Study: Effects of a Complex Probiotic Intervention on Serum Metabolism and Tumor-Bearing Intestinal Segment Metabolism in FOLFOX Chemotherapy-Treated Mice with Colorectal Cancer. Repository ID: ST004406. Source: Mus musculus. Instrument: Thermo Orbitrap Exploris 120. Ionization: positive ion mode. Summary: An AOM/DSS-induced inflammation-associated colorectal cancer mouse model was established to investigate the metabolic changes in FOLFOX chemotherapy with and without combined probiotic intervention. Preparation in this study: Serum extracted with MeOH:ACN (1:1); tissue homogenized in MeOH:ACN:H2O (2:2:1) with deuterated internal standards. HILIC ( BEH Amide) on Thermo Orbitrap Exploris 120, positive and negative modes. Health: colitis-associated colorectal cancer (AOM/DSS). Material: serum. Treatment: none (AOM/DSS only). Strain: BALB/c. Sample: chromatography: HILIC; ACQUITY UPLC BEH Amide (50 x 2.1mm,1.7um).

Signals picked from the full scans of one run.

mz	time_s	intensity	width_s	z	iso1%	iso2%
125.107	146	8.5e4	31	-	-	-
155.129	146	8.4e4	31	-	-	-
364.854	146	8.0e4	3	-	-	-
495.296	146	7.8e4	4	-	-	-
85.029	146	5.7e4	6	-	-	-
762.591	146	5.5e4	4	-	-	-
644.494	146	5.3e4	25	-	-	-
169.097	146	5.3e4	28	-	-	-
133.043	146	5.2e4	8	-	-	-
187.098	146	5.2e4	10	-	-	-
319.165	147	1.4e6	3	-	-	-
97.076	147	3.3e5	34	-	-	-
184.073	147	2.6e5	11	-	-	-
362.161	147	2.3e5	9	1	27	-
263.103	147	2.3e5	3	-	-	-
386.200	147	2.0e5	4	-	-	-
263.175	147	1.7e5	10	-	-	-
288.253	147	1.5e5	4	-	-	-
238.093	147	1.4e5	4	-	-	-
344.151	147	1.1e5	9	-	-	-
185.092	147	1.0e5	4	-	-	-
160.097	147	9.1e4	3	-	-	-
200.082	147	7.8e4	3	-	-	-
206.093	147	6.9e4	31	-	-	-
603.293	147	1.9e6	3	1	32	-
638.330	147	1.7e6	3	-	-	-
643.286	147	1.0e6	3	-	-	-
659.258	147	5.9e5	3	-	-	-
266.139	147	4.7e5	3	-	-	-
112.059	147	3.1e5	29	-	-	-
166.086	147	2.4e5	4	-	-	-
363.291	147	2.0e5	3	-	-	-
170.129	147	1.5e5	7	-	-	-
217.108	147	8.9e4	4	-	-	-
94.065	147	6.6e4	4	-	-	-
231.030	147	5.2e4	19	-	-	-
96.044	147	4.7e4	33	-	-	-
304.212	148	1.8e6	3	1	16	-
372.238	148	3.6e5	3	-	-	-
90.091	148	3.3e5	33	-	-	-
204.123	148	2.4e5	3	-	-	-
364.177	148	1.3e5	4	-	-	-
144.102	148	1.3e5	7	-	-	-
328.212	148	7.3e4	4	-	-	-
118.123	148	5.0e4	5	-	-	-
153.063	149	3.0e5	29	-	-	-
187.048	149	1.9e5	19	-	-	-
169.037	149	7.5e4	28	-	-	-
168.054	149	5.3e4	8	-	-	-
337.274	149	7.0e5	3	-	-	-
597.304	149	5.2e5	3	-	-	-
152.079	149	3.0e5	7	-	-	-
144.982	149	1.9e5	14	-	-	-
146.980	149	9.4e4	14	-	-	-
311.208	149	8.7e4	13	-	-	-
120.102	149	7.8e4	8	-	-	-
141.102	149	6.6e4	30	-	-	-
132.102	150	2.3e6	4	1	6	-
300.181	150	2.4e5	3	-	-	-
82.053	150	5.7e4	25	-	-	-
227.086	151	1.5e6	4	-	-	-
243.060	151	1.3e6	4	-	-	-
386.239	151	9.7e4	3	-	-	-
376.089	151	5.5e4	4	-	-	-
188.176	151	5.1e4	18	-	-	-
282.191	151	4.7e4	4	-	-	-
148.063	151	4.6e4	6	-	-	-
643.286	152	2.7e6	3	1	36	-
659.258	152	1.7e6	3	-	-	-
70.065	152	1.7e6	33	1	6	-
361.274	152	1.3e6	3	-	-	-
302.196	152	1.2e6	3	1	16	-
113.071	152	1.1e6	22	1	5	-
220.108	152	8.5e5	7	1	13	-
665.268	152	5.0e5	3	-	-	-
129.066	152	3.8e5	33	-	-	-
640.339	152	3.8e5	3	-	-	-
122.081	152	3.7e5	10	-	-	-
645.301	152	3.1e5	3	-	-	-
163.050	152	2.8e5	33	-	-	-
218.092	152	2.1e5	10	-	-	-
104.071	152	1.9e5	34	-	-	-
246.134	152	1.6e5	10	-	-	-
136.062	152	1.5e5	33	-	-	-
84.081	152	1.5e5	24	-	-	-
142.086	152	1.4e5	8	-	-	-
192.089	152	1.3e5	6	-	-	-
74.060	152	1.2e5	33	-	-	-
237.098	152	1.1e5	5	-	-	-
156.077	152	8.1e4	12	-	-	-
363.145	152	8.1e4	7	-	-	-
105.066	152	7.9e4	9	-	-	-
337.142	152	7.5e4	6	-	-	-
346.166	152	7.5e4	3	-	-	-
106.086	152	7.4e4	11	-	-	-
184.108	152	7.4e4	28	-	-	-
141.077	152	7.3e4	9	-	-	-
268.129	152	7.2e4	4	-	-	-
216.123	152	6.5e4	15	-	-	-
200.128	152	6.2e4	6	-	-	-
183.113	152	5.8e4	12	-	-	-
188.128	152	5.6e4	3	-	-	-
124.051	152	5.4e4	9	-	-	-
117.102	152	5.3e4	24	-	-	-
158.165	152	5.0e4	23	-	-	-
207.076	152	4.6e4	7	-	-	-
111.050	152	4.6e4	16	-	-	-
583.325	152	1.9e6	3	1	29	-
601.335	152	1.1e6	2	-	-	-
244.154	152	6.6e5	4	1	11	-
581.308	152	5.7e5	2	-	-	-
98.071	152	3.3e5	10	-	-	-
256.097	152	3.0e5	3	1	21	-
118.086	152	2.9e5	34	-	-	-
360.184	152	2.4e5	3	-	-	-
89.071	152	2.1e5	14	-	-	-
238.165	152	1.7e5	4	-	-	-
104.992	152	1.2e5	19	-	-	-
282.145	152	1.2e5	3	-	-	-
127.050	152	8.8e4	4	-	-	-
198.124	152	8.0e4	33	-	-	-
141.139	152	6.3e4	25	-	-	-
216.134	152	5.1e4	22	-	-	-
249.160	152	4.7e4	11	-	-	-
429.211	152	4.6e4	25	-	-	-
74.071	153	9.2e5	4	-	-	-
127.098	153	5.4e5	16	-	-	-
89.035	153	4.6e5	7	-	-	-
165.066	153	3.9e5	33	1	12	-
129.102	153	2.2e5	10	-	-	-
217.097	153	2.1e5	4	-	-	-
112.062	153	1.3e5	6	-	-	-
103.087	153	8.0e4	29	-	-	-
139.062	153	7.8e4	30	-	-	-
75.055	153	5.2e4	7	-	-	-
579.293	154	2.8e6	3	1	29	-
192.102	154	1.8e6	3	1	10	-
597.304	154	1.6e6	3	1	31	-
619.286	154	5.4e5	3	-	-	-
193.097	154	2.2e5	7	-	-	-
194.139	154	1.8e5	3	-	-	-
191.105	154	1.8e5	6	-	-	-
290.160	154	1.3e5	4	-	-	-
358.207	154	1.1e5	2	-	-	-
189.160	154	1.1e5	6	-	-	-
306.081	154	7.8e4	3	-	-	-
281.090	154	5.5e4	8	-	-	-
345.087	155	2.3e6	3	1	24	-
277.089	155	1.3e6	3	-	-	-
191.081	155	1.1e6	4	1	10	-
293.063	155	7.7e5	3	-	-	-
175.119	155	5.3e5	4	-	-	-
176.071	155	4.3e5	6	1	10	-
264.054	155	3.1e5	3	1	16	-
254.136	155	2.5e5	3	-	-	-
103.054	155	2.4e5	4	-	-	-
229.038	155	2.3e5	4	-	-	-
173.081	155	2.2e5	3	-	-	-
375.098	155	1.9e5	4	-	-	-
322.055	155	1.8e5	4	-	-	-
256.118	155	1.5e5	2	-	-	-
286.036	155	1.4e5	3	-	-	-
359.125	155	1.4e5	4	-	-	-
149.060	155	1.3e5	3	-	-	-
260.053	155	1.1e5	4	-	-	-
131.049	155	1.1e5	3	-	-	-
289.011	155	8.6e4	3	-	-	-
506.278	155	6.0e4	24	-	-	-
226.024	155	5.6e4	3	-	-	-
111.016	155	5.3e4	3	-	-	-
302.064	155	5.2e4	3	-	-	-
288.087	155	4.6e4	4	-	-	-
148.114	155	3.1e5	9	-	-	-
213.064	155	2.8e5	4	-	-	-
210.050	155	2.4e5	3	-	-	-
369.112	155	2.2e5	3	-	-	-
245.060	155	1.5e5	4	-	-	-
171.113	155	1.5e5	12	-	-	-
248.077	155	1.3e5	3	-	-	-
282.027	155	9.1e4	3	-	-	-
261.217	156	2.0e5	3	-	-	-
113.163	156	1.2e5	4	-	-	-
333.171	156	1.0e5	4	-	-	-
358.169	156	9.4e4	4	-	-	-
147.117	156	8.2e4	8	-	-	-
469.074	156	6.5e4	5	-	-	-
546.283	156	5.7e4	7	-	-	-
272.018	156	5.7e4	11	-	-	-
270.202	157	1.3e6	3	-	-	-
243.183	157	1.0e6	3	-	-	-
105.104	157	7.0e5	6	-	-	-
245.180	157	3.2e5	3	-	-	-
146.060	157	1.9e5	4	-	-	-
249.061	157	1.9e5	3	-	-	-
170.060	157	1.8e5	3	-	-	-
207.207	157	1.4e5	3	-	-	-
335.128	157	1.3e5	3	-	-	-
174.160	157	1.2e5	5	-	-	-
615.487	157	4.9e4	7	-	-	-
144.081	157	4.8e4	3	-	-	-
483.250	157	4.8e4	5	-	-	-
198.974	157	2.5e5	3	-	-	-
345.189	157	1.5e5	3	-	-	-
155.010	157	1.3e5	3	-	-	-
214.948	157	9.9e4	3	-	-	-
248.043	157	9.2e4	4	-	-	-
255.120	157	7.9e4	4	-	-	-
348.207	157	6.9e4	3	-	-	-
251.062	157	6.6e4	3	-	-	-
303.065	157	6.1e4	3	-	-	-
232.104	157	5.7e4	4	-	-	-
518.211	157	5.7e4	3	-	-	-
392.246	157	4.8e4	14	-	-	-
136.124	158	6.6e5	5	1	7	-
242.100	158	2.7e5	4	-	-	-
459.251	158	1.6e5	9	-	-	-
167.049	158	1.4e5	32	-	-	-
458.348	158	1.1e5	3	-	-	-
148.133	158	1.0e5	5	-	-	-
134.114	158	5.8e4	5	-	-	-
274.116	158	4.8e4	4	-	-	-
273.121	159	2.7e6	3	-	-	-
247.201	159	2.1e6	3	1	13	-
220.118	159	2.0e6	3	1	11	-
230.242	159	1.6e6	3	1	10	-
216.054	159	6.0e5	3	-	-	-
282.177	159	2.4e5	3	-	-	-
222.183	159	2.3e5	3	-	-	-
202.107	159	1.9e5	3	-	-	-
275.119	159	1.7e5	3	-	-	-
200.077	159	1.4e5	3	-	-	-
233.088	159	1.2e5	5	-	-	-
184.097	159	9.7e4	3	-	-	-
266.203	159	2.1e6	3	1	10	-
244.222	159	1.5e6	3	1	10	-
261.181	159	1.4e6	3	-	-	-
283.163	159	1.2e6	3	-	-	-
149.125	159	2.6e5	4	-	-	-
209.092	159	2.5e5	6	-	-	-
165.098	159	2.0e5	4	-	-	-
202.155	159	1.9e5	5	-	-	-
182.058	159	1.6e5	3	-	-	-
191.150	159	7.8e4	4	-	-	-
126.137	159	7.8e4	3	-	-	-
246.181	159	6.9e4	5	-	-	-
192.065	159	6.8e4	6	-	-	-
702.535	159	6.3e4	37	-	-	-
441.240	159	5.5e4	6	-	-	-
247.176	160	3.6e5	4	-	-	-
338.149	160	2.7e5	3	1	25	-
292.198	160	1.9e5	4	-	-	-
234.127	160	1.3e5	3	-	-	-
307.122	160	9.1e4	3	-	-	-
337.187	160	7.8e4	3	-	-	-
185.196	160	5.0e4	4	-	-	-
308.184	160	4.9e4	3	-	-	-
366.991	160	4.8e4	5	-	-	-
143.036	160	4.8e4	10	-	-	-
262.981	160	4.7e4	6	-	-	-
176.139	161	7.3e5	6	1	9	-
177.135	161	3.8e5	4	-	-	-
244.177	161	2.4e5	4	-	-	-
180.978	161	1.7e5	8	-	-	-
307.176	161	1.1e5	3	-	-	-
476.277	161	9.0e4	8	-	-	-
273.135	161	8.7e4	4	-	-	-
308.160	161	7.3e4	4	-	-	-
206.150	161	7.1e4	6	-	-	-
169.170	161	6.7e4	40	-	-	-
456.332	162	2.9e6	3	1	28	-
98.975	162	3.8e5	31	-	-	-
183.062	162	2.7e5	4	-	-	-
417.240	162	1.6e5	8	1	24	-
435.251	162	1.3e5	9	-	-	-
116.986	162	1.1e5	15	-	-	-
452.277	162	1.1e5	10	-	-	-
157.975	162	9.5e4	14	-	-	-
457.233	162	5.9e4	8	-	-	-
176.983	162	5.6e4	22	-	-	-
202.119	162	8.3e5	6	1	8	-
213.063	162	4.6e5	6	-	-	-
229.037	162	3.0e5	4	-	-	-
349.166	162	1.8e5	7	-	-	-
212.079	162	1.2e5	6	-	-	-
221.018	162	8.4e4	4	-	-	-
159.113	162	6.6e4	10	-	-	-
205.044	162	6.0e4	3	-	-	-
153.063	162	5.7e4	4	-	-	-
178.086	163	2.1e6	3	1	11	-
176.071	163	4.3e5	8	-	-	-
116.107	163	3.1e5	4	-	-	-
158.081	163	2.1e5	3	-	-	-
223.084	163	1.8e5	7	-	-	-
85.076	163	1.6e5	14	-	-	-
107.049	163	1.5e5	15	-	-	-
131.082	163	1.5e5	7	-	-	-
214.092	163	1.3e5	4	-	-	-
132.112	163	1.1e5	3	-	-	-
288.180	163	1.1e5	3	-	-	-
342.170	163	9.9e4	4	-	-	-
170.129	163	9.7e4	11	-	-	-
192.089	163	9.0e4	7	-	-	-
166.051	163	8.7e4	13	-	-	-
132.110	163	8.7e4	6	-	-	-
86.093	163	8.6e4	3	-	-	-
252.052	163	8.4e4	4	-	-	-
176.066	163	8.4e4	3	-	-	-
236.074	163	7.1e4	4	-	-	-
76.076	163	6.2e4	4	-	-	-
140.002	164	2.3e6	32	1	5	-
133.105	164	2.1e6	5	1	5	-
152.071	164	8.4e5	4	-	-	-
165.051	164	8.3e5	17	-	-	-
87.100	164	7.6e5	5	-	-	-
158.012	164	6.9e5	16	-	-	-
108.056	164	6.6e5	14	-	-	-
230.070	164	2.8e5	4	-	-	-
223.108	164	2.5e5	4	-	-	-
152.079	164	2.4e5	6	-	-	-
394.114	164	2.4e5	3	-	-	-
132.095	164	2.2e5	4	-	-	-
132.109	164	2.1e5	5	-	-	-
124.024	164	2.0e5	17	-	-	-
132.107	164	1.4e5	8	-	-	-
454.316	164	1.4e5	3	-	-	-
200.997	164	1.3e5	24	-	-	-
169.076	164	1.3e5	12	-	-	-
260.053	164	1.0e5	4	-	-	-
87.055	164	1.0e5	11	-	-	-
271.096	164	8.7e4	4	-	-	-
393.240	164	8.5e4	8	-	-	-
252.102	164	8.2e4	4	-	-	-
148.039	164	6.9e4	8	-	-	-
80.049	164	5.9e4	3	-	-	-
288.253	164	5.2e4	4	-	-	-
144.033	164	4.8e4	17	-	-	-
126.022	164	4.7e4	6	-	-	-
181.028	164	1.1e6	10	-	-	-
117.048	164	8.7e5	9	-	-	-
70.065	164	8.4e5	13	1	6	-
83.060	164	5.3e5	21	-	-	-
113.071	164	5.2e5	12	-	-	-
199.001	164	3.5e5	24	-	-	-
411.050	164	3.1e5	4	-	-	-
150.113	164	3.1e5	4	-	-	-
98.071	164	2.7e5	14	-	-	-
427.024	164	2.7e5	4	-	-	-
97.076	164	2.6e5	20	-	-	-
110.071	164	2.4e5	17	-	-	-
533.152	164	2.3e5	3	-	-	-
268.129	164	1.9e5	3	-	-	-
163.050	164	1.8e5	18	-	-	-
97.040	164	1.5e5	13	-	-	-
212.074	164	1.3e5	3	-	-	-
128.082	164	1.2e5	19	-	-	-
243.984	164	1.2e5	4	-	-	-
131.090	164	1.2e5	16	-	-	-
81.045	164	1.2e5	19	-	-	-
323.000	164	1.1e5	7	-	-	-
187.048	164	1.0e5	10	-	-	-
86.100	164	8.1e4	4	-	-	-
186.112	164	7.1e4	3	-	-	-
202.180	164	5.7e4	10	-	-	-
141.077	164	5.6e4	5	-	-	-
141.139	164	5.2e4	6	-	-	-
276.181	165	1.7e6	3	-	-	-
191.105	165	1.3e6	6	1	10	-
74.096	165	8.8e5	23	-	-	-
114.066	165	5.4e5	20	-	-	-
277.089	165	4.9e5	3	-	-	-
175.086	165	3.0e5	12	-	-	-
142.035	165	2.9e5	30	-	-	-
365.047	165	2.7e5	3	-	-	-
349.073	165	2.6e5	3	-	-	-
125.071	165	1.9e5	15	-	-	-
192.113	165	1.9e5	7	-	-	-
199.999	165	1.9e5	39	-	-	-
517.174	165	1.6e5	4	-	-	-
260.176	165	1.1e5	3	-	-	-
126.066	165	1.0e5	17	-	-	-
225.207	165	9.0e4	20	-	-	-
189.135	165	7.3e4	5	-	-	-
122.071	165	6.3e4	5	-	-	-
183.088	165	6.2e4	5	-	-	-
105.066	165	6.1e4	4	-	-	-
536.166	165	4.7e4	16	-	-	-
191.082	166	2.8e6	6	1	10	-
72.081	166	1.5e6	3	-	-	-
253.116	166	1.3e6	3	-	-	-
196.023	166	1.2e6	3	-	-	-
161.071	166	1.2e6	5	-	-	-
89.071	166	6.1e5	10	-	-	-
174.079	166	5.5e5	6	-	-	-
269.090	166	5.3e5	3	-	-	-
231.134	166	3.8e5	3	-	-	-
221.042	166	3.6e5	3	-	-	-
274.274	166	3.4e5	20	1	17	-
260.074	166	2.9e5	6	-	-	-
193.097	166	2.7e5	8	-	-	-
86.060	166	2.4e5	3	-	-	-
